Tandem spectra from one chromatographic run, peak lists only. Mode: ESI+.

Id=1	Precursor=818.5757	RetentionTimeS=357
peak,Ion m/z,Relative intensity
1,184.0734,154
2,339.2904,104
3,365.3053,104
4,733.5604,9
5,760.5637,17
6,783.5624,14
7,801.5668,46
8,818.5737,999

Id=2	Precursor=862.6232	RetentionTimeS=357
peak,Ion m/z,Relative intensity
1,184.0721,20
2,252.2716,13
3,262.0838,10
4,264.2693,155
5,282.2804,40
6,391.3222,12
7,490.4987,15
8,502.4867,33
9,502.5114,42
10,520.5131,495
11,538.5141,62
12,563.5299,9
13,603.5222,12
14,677.5483,438
15,682.5787,26
16,733.5609,19
17,734.5748,21
18,744.5368,11
19,744.5795,11
20,804.5881,25
21,844.6144,600
22,862.6161,999

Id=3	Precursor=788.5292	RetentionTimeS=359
peak,Ion m/z,Relative intensity
1,385.2741,28
2,603.5363,491
3,647.5049,999
4,730.5403,17
5,788.5284,947

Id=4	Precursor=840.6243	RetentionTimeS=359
peak,Ion m/z,Relative intensity
1,184.0733,110
2,653.5382,23
3,654.5427,13
4,655.5479,52
5,757.5541,61
6,782.5695,999
7,823.5701,13
8,840.6154,285

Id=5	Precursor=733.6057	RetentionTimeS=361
peak,Ion m/z,Relative intensity
1,86.0976,45
2,124.9998,103
3,166.0623,22
4,184.0722,999
5,184.8557,31
6,184.9610,57
7,185.0746,425
8,496.3375,22
9,497.3426,36
10,550.4922,27
11,731.2183,164

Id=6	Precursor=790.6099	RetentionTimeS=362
peak,Ion m/z,Relative intensity
1,184.0729,135
2,369.3523,63
3,404.3885,29
4,605.5401,11
5,649.5122,35
6,732.5535,999
7,790.6063,179

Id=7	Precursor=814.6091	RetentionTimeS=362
peak,Ion m/z,Relative intensity
1,184.0732,56
2,341.3057,41
3,342.3075,43
4,343.3112,33
5,627.5319,116
6,628.5393,215
7,629.5419,999
8,673.5118,40
9,756.5508,408

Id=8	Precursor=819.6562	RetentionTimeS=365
peak,Ion m/z,Relative intensity
1,184.0727,117
2,339.2874,12
3,340.2918,12
4,365.3052,13
5,366.3073,15
6,732.5526,999
7,760.5742,15
8,761.5817,50
9,802.5588,14

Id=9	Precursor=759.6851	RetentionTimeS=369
peak,Ion m/z,Relative intensity
1,86.0973,40
2,124.9996,100
3,166.0625,20
4,184.0725,999
5,184.9623,46
6,185.0749,413
7,495.3243,21
8,522.3549,19
9,523.3591,30
10,576.5048,25
11,757.1507,147

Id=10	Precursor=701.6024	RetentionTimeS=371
peak,Ion m/z,Relative intensity
1,252.2680,23
2,253.2709,16
3,264.2683,260
4,265.2716,213
5,282.2779,28
6,283.2820,23
7,491.5005,23
8,502.4971,25
9,503.5017,133
10,505.5178,27
11,520.5082,93
12,521.5128,473
13,538.5197,14
14,539.5221,68
15,682.5589,12
16,683.5664,999

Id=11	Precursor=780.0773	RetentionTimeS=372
peak,Ion m/z,Relative intensity
1,146.9809,81
2,184.0718,525
3,185.0749,57
4,575.4988,223
5,591.5294,190
6,597.4854,825
7,721.4781,999
8,721.5568,190
9,758.5640,692
10,759.5679,856
11,760.5706,388
12,760.6066,96

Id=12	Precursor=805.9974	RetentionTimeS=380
peak,Ion m/z,Relative intensity
1,146.9817,18
2,184.0731,303
3,185.0770,34
4,575.5032,13
5,601.5140,37
6,623.4943,152
7,650.5229,31
8,651.5286,17
9,746.5676,99
10,747.4740,34
11,747.5741,999
12,748.5587,22
13,748.5840,43
14,784.5928,85
15,785.5572,27
16,785.5886,91
17,786.5936,57

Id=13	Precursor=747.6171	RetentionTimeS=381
peak,Ion m/z,Relative intensity
1,86.0975,33
2,124.9999,83
3,166.0619,18
4,184.0725,999
5,185.0754,453
6,564.5067,20
7,745.1896,123

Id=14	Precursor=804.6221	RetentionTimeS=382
peak,Ion m/z,Relative intensity
1,184.0733,173
2,576.5052,11
3,619.5533,11
4,649.5176,88
5,717.5294,12
6,746.5691,999

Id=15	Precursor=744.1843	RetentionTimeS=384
peak,Ion m/z,Relative intensity
1,125.0050,18
2,184.0731,603
3,185.0763,56
4,309.2385,21
5,313.2736,184
6,314.2806,40
7,339.2854,20
8,547.4882,40
9,549.4725,64
10,549.4899,44
11,564.5325,50
12,575.4975,108
13,600.4742,20
14,600.5092,78
15,601.5049,203
16,602.5212,642
17,603.5220,999
18,629.5664,20

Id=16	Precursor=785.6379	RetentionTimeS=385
peak,Ion m/z,Relative intensity
1,86.0973,36
2,124.9997,92
3,184.0724,999
4,185.0751,421
5,602.5210,23
6,783.0829,151

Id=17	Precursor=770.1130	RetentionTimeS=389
peak,Ion m/z,Relative intensity
1,184.0712,217
2,339.2903,47
3,340.2935,57
4,341.2960,71
5,342.2985,30
6,457.1978,20
7,478.3319,28
8,575.4991,22
9,579.5392,71
10,580.5364,378
11,581.5410,321
12,601.5165,39
13,601.5438,26
14,625.5168,34
15,626.5249,229
16,627.5250,409
17,628.5266,999
18,628.9354,13
19,629.5325,620
20,734.5668,18
21,753.5681,24
22,756.5188,22

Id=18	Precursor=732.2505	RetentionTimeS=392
peak,Ion m/z,Relative intensity
1,124.9988,22
2,184.0723,999
3,185.0756,112
4,591.5258,25
5,714.6016,31

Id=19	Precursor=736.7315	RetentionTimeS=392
peak,Ion m/z,Relative intensity
1,86.0969,27
2,124.9994,66
3,184.0724,999
4,185.0754,555
5,186.0770,307
6,497.3443,21
7,498.3465,20
8,734.2284,88

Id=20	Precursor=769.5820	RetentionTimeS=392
peak,Ion m/z,Relative intensity
1,184.0719,45
2,338.2761,10
3,339.2862,26
4,340.2927,41
5,341.2962,29
6,342.3004,12
7,579.5339,24
8,580.5358,224
9,626.5230,237
10,627.5225,212
11,628.5303,999
12,736.5713,10
13,752.5586,19
14,760.5870,23
15,761.5986,11

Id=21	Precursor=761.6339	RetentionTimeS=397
peak,Ion m/z,Relative intensity
1,86.0977,47
2,125.0001,109
3,166.0631,21
4,184.0732,999
5,184.8570,74
6,184.9622,54
7,185.0751,400
8,496.3398,34
9,497.3435,49
10,505.3468,25
11,523.3591,22
12,578.5233,35
13,759.1630,238

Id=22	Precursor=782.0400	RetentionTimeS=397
peak,Ion m/z,Relative intensity
1,146.9800,51
2,184.0735,366
3,185.0770,48
4,478.3302,20
5,577.5206,111
6,599.4730,12
7,599.5071,248
8,627.5360,10
9,640.5240,10
10,640.5461,10
11,723.4935,307
12,759.1791,11
13,760.5872,634
14,761.5881,999
15,761.6615,25
16,762.5940,317
17,762.6291,56

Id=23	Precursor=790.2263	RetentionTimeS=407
peak,Ion m/z,Relative intensity
1,125.0009,36
2,184.0731,999
3,185.0766,443
4,186.0769,413
5,187.0808,71
6,605.5483,709
7,649.5209,125
8,775.6041,79
9,776.6088,33
10,786.6051,32
11,787.6011,99
12,788.6099,52

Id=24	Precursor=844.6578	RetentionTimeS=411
peak,Ion m/z,Relative intensity
1,184.0727,105
2,659.5889,15
3,786.6011,999
4,844.6523,239

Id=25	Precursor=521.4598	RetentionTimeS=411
peak,Ion m/z,Relative intensity
1,236.2390,43
2,237.2407,40
3,252.2663,81
4,253.2717,71
5,256.2569,19
6,257.2674,26
7,264.2691,761
8,265.2719,999
9,282.2787,104
10,283.2820,135
11,491.5023,75
12,503.4982,224

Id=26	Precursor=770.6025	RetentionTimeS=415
peak,Ion m/z,Relative intensity
1,339.2894,41
2,340.2935,62
3,341.2994,51
4,342.3092,28
5,343.3118,14
6,627.5356,143
7,628.5396,226
8,629.5410,999

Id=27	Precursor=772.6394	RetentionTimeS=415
peak,Ion m/z,Relative intensity
1,184.0729,183
2,339.2887,13
3,340.2926,18
4,341.3001,29
5,342.3055,38
6,343.3094,23
7,344.3147,13
8,575.5008,13
9,577.5199,88
10,603.5358,72
11,628.5436,40
12,629.5402,399
13,630.5460,238
14,631.5472,999
15,770.1172,13

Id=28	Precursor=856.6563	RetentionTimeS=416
peak,Ion m/z,Relative intensity
1,184.0726,95
2,627.5463,33
3,628.5358,199
4,768.5454,30
5,768.5782,14
6,769.5574,172
7,798.6000,999
8,800.6299,12
9,856.6585,331

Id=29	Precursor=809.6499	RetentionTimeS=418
peak,Ion m/z,Relative intensity
1,184.0726,235
2,626.5234,15
3,668.5477,5
4,668.5756,8
5,750.5073,11
6,750.5443,5
7,774.6101,7
8,809.6520,999

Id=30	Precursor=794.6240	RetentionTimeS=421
peak,Ion m/z,Relative intensity
1,184.0736,21
2,203.1795,12
3,293.2842,11
4,330.2801,14
5,332.2953,11
6,365.3058,101
7,367.3211,126
8,651.4706,18
9,653.5502,999
10,792.0323,16

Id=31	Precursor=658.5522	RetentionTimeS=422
peak,Ion m/z,Relative intensity
1,121.1031,30
2,135.1163,28
3,173.1330,30
4,228.1792,31
5,238.2259,39
6,239.2263,27
7,268.2117,30
8,293.2279,41
9,294.2327,74
10,295.2331,60
11,311.2568,547
12,312.2594,999
13,313.2630,446
14,385.2777,79
15,386.2770,218
16,387.2802,220
17,528.4532,31
18,528.4716,30
19,623.4919,228
20,640.4966,31
21,640.5184,28
22,641.5043,416

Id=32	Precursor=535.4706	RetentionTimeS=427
peak,Ion m/z,Relative intensity
1,252.2682,95
2,253.2699,89
3,264.2684,961
4,265.2717,999
5,270.2783,19
6,271.2847,24
7,282.2794,124
8,283.2820,153
9,505.5197,74
10,517.5166,245
11,533.8204,16

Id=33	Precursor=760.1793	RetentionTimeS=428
peak,Ion m/z,Relative intensity
1,124.9989,23
2,184.0730,999
3,185.0756,58
4,617.5485,23
5,618.5544,114
6,619.5589,196
7,742.6284,13

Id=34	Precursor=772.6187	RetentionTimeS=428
peak,Ion m/z,Relative intensity
1,184.0727,45
2,629.5487,98
3,630.5533,155
4,631.5562,999

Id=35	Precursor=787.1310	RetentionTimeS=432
peak,Ion m/z,Relative intensity
1,86.0960,13
2,124.9993,23
3,184.0737,999
4,185.0771,120
5,186.0748,16
6,602.5305,13
7,768.6566,17
8,769.6489,12
9,784.5903,13

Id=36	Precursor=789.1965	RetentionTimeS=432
peak,Ion m/z,Relative intensity
1,86.0974,37
2,125.0001,82
3,166.0624,16
4,184.0726,999
5,185.0752,195
6,524.3712,26
7,525.3737,16
8,786.0958,26
9,787.1017,56

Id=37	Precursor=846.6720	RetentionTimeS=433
peak,Ion m/z,Relative intensity
1,184.0726,106
2,705.5837,47
3,788.6176,999
4,846.6662,253

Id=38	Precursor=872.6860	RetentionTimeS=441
peak,Ion m/z,Relative intensity
1,184.0727,108
2,630.5522,18
3,771.5631,11
4,789.6143,20
5,814.6318,999
6,872.6800,253

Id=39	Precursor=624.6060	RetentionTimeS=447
peak,Ion m/z,Relative intensity
1,59.0627,50
2,237.2199,31
3,311.2596,60
4,312.2607,72
5,313.2659,38
6,324.2607,25
7,325.2372,121
8,325.2723,39
9,326.2791,94
10,327.2831,73
11,337.2734,33
12,338.2780,78
13,339.2842,78
14,340.2919,62
15,341.2904,44
16,352.2939,51
17,353.2685,999
18,381.3003,131
19,547.4705,389
20,589.5083,560
21,606.5933,30
22,607.5220,176

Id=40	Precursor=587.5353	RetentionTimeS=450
peak,Ion m/z,Relative intensity
1,285.2404,11
2,286.2459,24
3,287.2509,25
4,288.2498,14
5,311.2578,54
6,312.2592,151
7,313.2667,291
8,314.2755,347
9,315.2805,307
10,316.2821,176
11,340.2935,23
12,341.2937,34
13,342.2962,23
14,550.4885,58
15,551.4977,63
16,552.4974,999
17,570.5088,63

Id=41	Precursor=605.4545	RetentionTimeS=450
peak,Ion m/z,Relative intensity
1,147.1154,13
2,159.0798,15
3,205.0387,12
4,213.1628,14
5,215.1403,28
6,223.0516,74
7,243.1736,22
8,271.2047,99
9,279.1128,258
10,289.2509,13
11,297.1219,29
12,299.2575,18
13,335.1758,169
14,339.2855,22
15,343.0902,22
16,361.0996,17
17,399.1367,12
18,493.1913,33
19,549.2528,30
20,587.5042,86
21,603.5269,16
22,605.4537,999

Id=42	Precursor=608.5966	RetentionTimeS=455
peak,Ion m/z,Relative intensity
1,233.1907,26
2,235.2050,24
3,261.2208,22
4,285.2411,50
5,309.2412,168
6,311.2608,86
7,313.2731,125
8,327.0719,22
9,335.2563,33
10,337.2718,47
11,339.2886,999
12,341.3072,133
13,383.1412,34
14,439.2024,55
15,440.2053,111
16,495.2677,91
17,496.2712,314
18,551.3261,40
19,552.3312,303
20,573.4880,604
21,590.5935,31
22,591.4962,71

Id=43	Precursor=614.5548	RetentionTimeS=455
peak,Ion m/z,Relative intensity
1,220.2163,12
2,266.2570,16
3,281.0185,11
4,311.2604,43
5,312.2617,113
6,313.2670,195
7,314.2673,133
8,315.2747,78
9,316.2847,17
10,338.2753,14
11,339.2850,65
12,340.2912,162
13,341.2958,232
14,342.2986,203
15,343.3039,93
16,356.0722,13
17,577.5103,98
18,578.5175,86
19,579.5165,999
20,597.5217,80
21,597.5566,15
22,614.5524,988

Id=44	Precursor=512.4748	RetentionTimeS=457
peak,Ion m/z,Relative intensity
1,89.0612,93
2,93.0684,42
3,133.0880,101
4,239.1483,67
5,256.2643,813
6,266.2567,107
7,283.2636,719
8,309.2758,192
9,310.2866,999
10,327.2081,691
11,371.3229,84
12,372.3064,189
13,372.3272,126
14,477.2477,95
15,495.4873,583

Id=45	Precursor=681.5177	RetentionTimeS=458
peak,Ion m/z,Relative intensity
1,439.2007,25
2,440.2075,39
3,495.2665,80
4,496.2707,162
5,551.3281,67
6,552.3328,233
7,607.3924,49
8,608.3954,346
9,663.4538,23
10,664.4573,999

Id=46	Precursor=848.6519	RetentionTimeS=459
peak,Ion m/z,Relative intensity
1,184.0740,88
2,421.3672,61
3,663.6219,10
4,707.5978,999
5,790.6323,561

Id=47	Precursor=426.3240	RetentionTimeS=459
peak,Ion m/z,Relative intensity
1,162.9463,149
2,180.9507,21
3,184.0730,16
4,222.0215,77
5,264.2713,127
6,285.1864,45
7,374.3856,30
8,396.7853,30
9,417.3123,155
10,417.3283,39
11,417.3478,8
12,426.3192,999

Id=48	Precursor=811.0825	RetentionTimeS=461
peak,Ion m/z,Relative intensity
1,184.0733,672
2,510.3810,96
3,625.5192,53
4,626.5107,53
5,626.5766,140
6,626.6140,57
7,627.5066,61
8,627.5908,659
9,628.5895,174
10,630.6131,148
11,631.6164,69
12,648.6194,244
13,649.6138,103
14,669.5813,387
15,670.5893,463
16,750.5833,75
17,751.5172,75
18,751.5818,999
19,751.6329,80
20,752.5521,102
21,752.5939,204
22,811.0942,61

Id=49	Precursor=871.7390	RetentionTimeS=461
peak,Ion m/z,Relative intensity
1,184.0725,148
2,813.6852,999
3,871.7317,146

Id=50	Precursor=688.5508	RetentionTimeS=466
peak,Ion m/z,Relative intensity
1,111.1163,32
2,113.1314,20
3,149.0221,274
4,167.0325,28
5,247.2425,16
6,261.1507,25
7,265.2509,54
8,283.2601,34
9,313.2724,20
10,314.2777,40
11,315.2780,26
12,340.2898,20
13,363.2831,18
14,365.3036,34
15,366.3084,38
16,367.3092,34
17,389.2688,77
18,393.3729,105
19,541.3945,41
20,653.5441,63
21,671.5263,799
22,688.5609,999

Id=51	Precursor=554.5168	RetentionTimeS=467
peak,Ion m/z,Relative intensity
1,71.0882,14
2,85.0998,16
3,95.0891,19
4,121.0999,19
5,123.1123,21
6,133.0994,32
7,165.1307,22
8,207.2088,64
9,253.2749,20
10,264.2621,55
11,265.2784,35
12,266.2713,62
13,273.2578,193
14,291.2687,349
15,309.2816,15
16,335.2961,999
17,379.3300,25
18,397.3221,107
19,397.3428,78
20,536.5255,30
21,537.4917,602
22,554.5156,894

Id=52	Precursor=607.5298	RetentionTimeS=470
peak,Ion m/z,Relative intensity
1,83.0866,11
2,135.1170,11
3,233.2274,10
4,263.2550,10
5,265.2513,32
6,299.2650,16
7,311.2578,25
8,313.2770,17
9,325.2729,283
10,327.2870,49
11,337.2776,12
12,339.2906,390
13,351.2936,16
14,353.3069,53
15,439.2071,30
16,495.2659,80
17,515.4721,16
18,515.5000,17
19,551.3229,48
20,589.5176,999
21,589.5858,52
22,607.5228,668

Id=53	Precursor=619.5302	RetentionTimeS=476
peak,Ion m/z,Relative intensity
1,205.1945,12
2,261.2218,7
3,261.2573,8
4,271.2402,42
5,289.2527,108
6,313.2736,255
7,341.3052,19
8,363.2894,47
9,601.5193,115
10,617.5414,6
11,619.5209,999

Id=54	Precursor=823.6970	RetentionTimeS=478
peak,Ion m/z,Relative intensity
1,640.5988,464
2,643.6193,54
3,682.5901,39
4,683.5926,208
5,764.5915,999

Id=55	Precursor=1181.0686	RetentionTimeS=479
peak,Ion m/z,Relative intensity
1,311.2559,24
2,313.2719,415
3,339.2882,227
4,341.3111,24
5,551.5069,550
6,569.5118,67
7,577.5186,671
8,586.5388,293
9,586.5909,11
10,587.5285,18
11,595.5294,138
12,610.6211,11
13,612.5559,999
14,613.5578,11
15,858.6622,13
16,894.6960,45
17,1163.8712,10
18,1181.0659,187

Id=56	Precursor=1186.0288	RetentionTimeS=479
peak,Ion m/z,Relative intensity
1,566.5425,16
2,591.4952,359
3,603.5619,12
4,617.5096,999
5,1168.8120,14
6,1186.0178,377

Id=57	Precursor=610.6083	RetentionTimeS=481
peak,Ion m/z,Relative intensity
1,95.0861,13
2,137.1306,14
3,237.2165,12
4,237.2271,17
5,247.2413,24
6,270.2408,45
7,309.2488,39
8,311.2578,399
9,313.2740,197
10,326.3112,19
11,337.2681,77
12,339.2912,654
13,341.3067,128
14,355.0619,13
15,359.3199,13
16,575.5007,999
17,577.5275,33
18,592.6173,19
19,593.5157,124
20,603.5292,21
21,603.5605,11
22,610.6170,87

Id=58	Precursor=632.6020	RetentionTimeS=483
peak,Ion m/z,Relative intensity
1,133.0972,9
2,236.2383,18
3,248.2360,170
4,250.2529,22
5,262.2514,36
6,264.2674,35
7,266.2447,52
8,267.2468,9
9,268.2622,16
10,280.2579,9
11,282.2867,9
12,292.3004,10
13,327.2963,13
14,339.3029,11
15,408.3739,11
16,586.5937,8
17,596.5683,64
18,603.5294,15
19,614.5903,689
20,630.5042,18
21,630.6035,13
22,632.6091,999

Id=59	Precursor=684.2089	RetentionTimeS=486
peak,Ion m/z,Relative intensity
1,147.0641,15
2,207.0316,24
3,221.0835,40
4,223.0619,5
5,266.9977,16
6,281.0511,28
7,295.1005,13
8,324.9861,9
9,339.2907,10
10,341.0167,182
11,355.0722,102
12,371.1018,5
13,400.9854,13
14,401.0040,6
15,415.0314,9
16,429.0887,282
17,474.9926,9
18,563.0691,12
19,667.4628,7
20,684.2038,999

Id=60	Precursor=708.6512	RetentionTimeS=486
peak,Ion m/z,Relative intensity
1,88.0778,98
2,88.1125,999
3,100.1125,32
4,184.0748,30
5,309.2095,51
6,321.1998,43
7,321.2334,39
8,322.2104,100
9,336.1813,27
10,339.2884,34
11,377.2269,57
12,551.3264,39
13,584.5635,27
14,607.3947,126
15,648.4677,70
16,648.4984,118
17,663.4520,217
18,673.5711,114
19,690.5152,29
20,690.6265,29
21,691.4613,91
22,706.3360,39

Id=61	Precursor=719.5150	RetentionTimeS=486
peak,Ion m/z,Relative intensity
1,184.0689,11
2,319.1994,5
3,321.2097,284
4,347.2240,22
5,349.2468,11
6,377.2330,29
7,395.2553,8
8,403.2564,9
9,577.5073,6
10,578.5235,41
11,599.4706,22
12,603.4760,7
13,604.5192,14
14,604.5447,23
15,628.6226,11
16,659.4902,456
17,719.5240,999

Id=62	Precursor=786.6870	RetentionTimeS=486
peak,Ion m/z,Relative intensity
1,184.0733,946
2,588.6127,31
3,606.6173,586
4,624.6293,999
5,784.0855,33

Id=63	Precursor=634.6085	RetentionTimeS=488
peak,Ion m/z,Relative intensity
1,250.2559,29
2,264.2732,24
3,268.2628,65
4,271.2393,21
5,275.2354,24
6,276.2405,30
7,278.2821,67
8,286.2758,38
9,289.2512,28
10,290.2577,33
11,296.2993,17
12,311.2586,16
13,327.2885,66
14,328.2924,65
15,341.3070,38
16,342.3074,66
17,598.5853,34
18,598.6061,20
19,616.5933,726
20,617.4283,37
21,632.5910,20
22,634.6142,999

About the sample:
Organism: Homo sapiens
Study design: Lipidomics of HuH-7_Lok liver cell lines with stable overexpression or shRNA knockdown of NAFLD-associated genes such as PNPLA3, GCKR, PPP1R3B and TM6SF2. All cells were loaded with oleate-BSA before collection. The design compares modified lines with vector or non-targeting controls.
Sample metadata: medium: delipidated serum DMEM; treatment: BSA-oleate; strain: HuH-7_Lok; genotype: TM6SF2 knockdown (shRNA); dose: 200 µM oleate for 24 h; material: HuH-7_Lok liver cell line cells
Project: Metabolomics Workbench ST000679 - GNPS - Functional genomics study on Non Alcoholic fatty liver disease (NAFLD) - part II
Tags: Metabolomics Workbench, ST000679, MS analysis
